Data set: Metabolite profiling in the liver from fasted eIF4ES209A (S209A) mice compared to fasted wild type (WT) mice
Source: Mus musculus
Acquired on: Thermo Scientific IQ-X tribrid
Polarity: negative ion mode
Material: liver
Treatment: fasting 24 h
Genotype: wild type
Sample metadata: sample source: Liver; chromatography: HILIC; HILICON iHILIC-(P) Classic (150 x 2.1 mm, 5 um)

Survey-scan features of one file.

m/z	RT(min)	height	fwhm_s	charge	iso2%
212.020	2.56	4.3e4	9	-	-
73.029	2.56	2.5e4	45	-	-
103.043	2.59	1.3e5	15	1	6
100.023	2.59	1.1e5	28	-	-
103.036	2.59	4.7e4	12	-	-
103.045	2.59	4.1e4	14	1	18
203.035	2.59	3.2e4	20	-	-
187.040	2.59	2.0e4	22	-	-
103.048	2.59	1.6e4	12	-	-
294.602	2.61	2.2e4	14	2	-
110.976	2.64	1.9e5	8	-	-
144.013	2.64	8.2e4	17	-	-
103.051	2.64	1.4e4	11	-	-
135.030	2.66	8.8e4	8	-	-
215.073	2.66	6.8e4	9	1	-
75.009	2.66	5.1e4	12	-	-
217.120	2.66	5.1e4	20	1	-
144.030	2.66	4.3e4	31	-	-
365.000	2.66	2.0e4	14	-	-
244.933	2.66	2.0e4	12	-	-
136.000	2.66	1.9e4	6	-	-
262.944	2.66	1.7e4	12	-	-
183.012	2.66	1.6e4	12	-	-
107.923	2.66	1.5e4	8	-	-
214.077	2.66	1.5e4	9	-	-
103.042	2.69	1.6e5	15	1	-
162.023	2.69	1.0e5	17	-	-
157.062	2.69	7.2e4	14	-	-
163.009	2.69	6.8e4	11	-	-
103.004	2.69	4.1e4	9	-	-
163.007	2.69	2.9e4	11	-	-
208.029	2.69	2.8e4	18	-	-
163.031	2.69	1.7e4	17	-	-
100.040	2.72	1.2e5	18	1	-
151.051	2.72	1.1e5	9	1	-
655.095	2.72	8.0e4	9	1	21
164.015	2.72	5.2e4	11	-	-
82.954	2.72	4.2e4	8	-	-
137.007	2.72	2.7e4	12	-	-
677.077	2.72	1.9e4	9	1	-
84.951	2.72	1.4e4	8	-	-
80.965	2.74	1.6e5	17	-	-
204.067	2.74	8.3e4	11	1	-
349.026	2.74	7.8e4	15	1	7
163.010	2.74	7.1e4	17	-	-
374.106	2.74	6.1e4	18	1	10
164.018	2.74	5.8e4	14	-	-
185.000	2.74	3.4e4	18	-	-
136.001	2.74	3.1e4	15	-	-
97.030	2.74	2.3e4	12	-	-
72.995	2.77	2.1e4	9	-	-
231.078	2.77	1.4e4	15	-	-
201.015	2.77	1.3e4	6	-	-
119.071	2.79	2.9e4	9	-	-
357.076	2.79	2.2e4	6	-	-
291.085	2.82	1.1e5	9	1	-
135.044	2.82	4.7e4	11	-	-
335.135	2.82	4.5e4	14	1	-
191.013	2.82	3.9e4	9	-	-
174.023	2.82	3.9e4	12	-	-
468.123	2.82	2.8e4	9	-	-
436.151	2.82	2.7e4	9	-	-
133.051	2.82	2.6e4	11	-	-
568.218	2.82	2.5e4	9	-	-
272.125	2.82	2.4e4	11	-	-
134.041	2.82	1.9e4	9	-	-
220.065	2.82	1.9e4	11	-	-
365.197	2.82	1.4e4	15	-	-
204.947	2.82	1.3e4	8	-	-
404.193	2.84	9.0e4	12	1	-
258.146	2.84	4.8e4	17	1	-
179.035	2.84	3.0e4	9	-	-
168.067	2.84	1.6e4	11	-	-
459.167	2.84	1.5e4	9	-	-
283.083	2.87	1.2e5	11	1	-
99.045	2.87	4.3e4	12	-	-
230.104	2.87	3.2e4	11	-	-
225.150	2.87	2.7e4	14	-	-
172.062	2.87	2.1e4	12	-	-
201.088	2.87	2.0e4	11	-	-
320.045	2.87	1.6e4	12	-	-
261.055	2.87	1.6e4	38	-	-
466.162	2.87	1.4e4	11	-	-
174.077	2.89	2.0e5	11	1	-
594.242	2.89	1.5e5	22	1	8
112.040	2.89	8.7e4	39	-	-
297.615	2.89	8.4e4	20	2	-
120.997	2.89	5.6e4	11	-	-
114.069	2.89	5.4e4	14	-	-
116.035	2.89	5.1e4	14	-	-
274.093	2.89	4.6e4	14	1	-
82.030	2.89	2.1e4	30	-	-
403.057	2.89	2.1e4	12	-	-
167.980	2.92	4.0e4	14	-	-
159.066	2.92	1.7e4	32	-	-
239.031	2.95	2.2e5	9	1	-
161.009	2.95	1.8e5	12	1	-
99.009	2.95	6.1e4	24	-	-
207.994	2.95	4.1e4	18	-	-
180.034	2.95	3.6e4	21	-	-
240.019	2.95	2.9e4	12	-	-
131.071	2.97	2.4e5	14	1	-
117.019	2.97	1.6e5	11	1	-
71.014	2.97	9.3e4	14	-	-
379.016	2.97	9.3e4	9	1	-
135.030	2.97	5.6e4	17	-	-
288.930	2.97	5.4e4	14	1	-
188.057	3.00	5.0e4	18	-	-
151.007	3.00	1.6e4	11	-	-
132.007	3.02	1.8e4	8	-	-
132.008	3.02	1.6e4	9	-	-
120.012	3.05	6.2e4	8	-	-
74.025	3.08	2.1e5	21	-	-
237.124	3.08	2.0e5	15	1	-
165.019	3.08	1.9e5	12	-	-
94.981	3.08	1.8e5	22	-	-
253.086	3.08	1.6e5	14	1	-
271.155	3.08	1.4e5	9	1	-
117.056	3.08	1.3e5	17	-	-
325.108	3.08	1.2e5	15	1	-
222.077	3.08	1.2e5	8	-	-
304.097	3.08	1.2e5	17	-	-
160.062	3.08	1.1e5	15	-	-
121.030	3.08	9.6e4	29	-	-
229.145	3.08	9.6e4	21	1	-
87.045	3.08	8.8e4	18	-	-
171.078	3.08	8.5e4	20	-	-
70.030	3.08	8.2e4	14	-	-
395.208	3.08	7.9e4	8	1	-
189.034	3.08	7.4e4	9	-	-
239.140	3.08	7.3e4	12	-	-
238.108	3.08	7.1e4	9	-	-
248.973	3.08	7.1e4	15	-	-
867.559	3.08	6.8e4	15	-	-
224.166	3.08	6.5e4	17	-	-
200.056	3.08	6.4e4	14	-	-
256.236	3.08	6.4e4	15	-	-
281.249	3.08	6.1e4	15	1	-
144.030	3.08	6.0e4	9	-	-
116.018	3.08	5.9e4	17	-	-
293.078	3.08	5.7e4	8	-	-
351.218	3.08	4.9e4	12	-	-
76.970	3.08	4.8e4	17	-	-
220.029	3.08	4.8e4	32	-	-
243.098	3.08	4.7e4	8	-	-
134.895	3.08	4.5e4	24	-	-
307.103	3.08	4.3e4	9	-	-
306.077	3.08	4.3e4	20	-	-
140.072	3.08	4.2e4	21	-	-
74.033	3.08	4.2e4	12	-	-
302.136	3.08	4.0e4	9	-	-
116.960	3.08	3.9e4	20	-	-
252.088	3.08	3.9e4	9	-	-
224.068	3.08	3.7e4	17	-	-
170.997	3.08	3.5e4	24	-	-
762.364	3.08	3.4e4	11	1	-
303.072	3.08	3.3e4	8	-	-
237.062	3.08	3.3e4	6	-	-
95.025	3.08	3.3e4	15	-	-
455.204	3.08	3.3e4	20	-	-
199.061	3.08	3.2e4	11	-	-
219.175	3.08	3.1e4	15	-	-
244.130	3.08	3.0e4	15	-	-
309.171	3.08	3.0e4	12	-	-
363.178	3.08	3.0e4	14	-	-
155.046	3.08	2.9e4	14	-	-
162.003	3.08	2.8e4	14	-	-
469.161	3.08	2.7e4	8	-	-
73.031	3.08	2.7e4	5	-	-
185.082	3.08	2.7e4	14	-	-
221.030	3.08	2.7e4	12	-	-
94.030	3.08	2.7e4	14	-	-
284.268	3.08	2.7e4	9	-	-
133.012	3.08	2.6e4	12	-	-
92.022	3.08	2.6e4	30	-	-
199.170	3.08	2.5e4	15	-	-
471.123	3.08	2.4e4	6	-	-
155.035	3.08	2.3e4	20	-	-
78.959	3.08	2.3e4	18	-	-
235.170	3.08	2.3e4	17	-	-
327.181	3.08	2.3e4	9	-	-
312.987	3.08	2.3e4	12	-	-
293.176	3.08	2.2e4	15	-	-
99.020	3.08	2.2e4	12	-	-
211.061	3.08	2.2e4	6	-	-
285.134	3.08	2.2e4	14	-	-
116.072	3.08	2.1e4	29	-	-
328.155	3.08	2.0e4	11	-	-
307.166	3.08	2.0e4	12	-	-
265.148	3.08	2.0e4	14	-	-
175.097	3.08	2.0e4	11	-	-
146.046	3.08	1.9e4	18	-	-
325.156	3.08	1.9e4	15	-	-
213.088	3.08	1.9e4	12	-	-
173.082	3.08	1.9e4	11	-	-
399.181	3.08	1.8e4	9	-	-
140.986	3.08	1.8e4	15	-	-
261.044	3.08	1.8e4	12	-	-
763.511	3.08	1.8e4	15	-	-
124.972	3.08	1.8e4	15	-	-
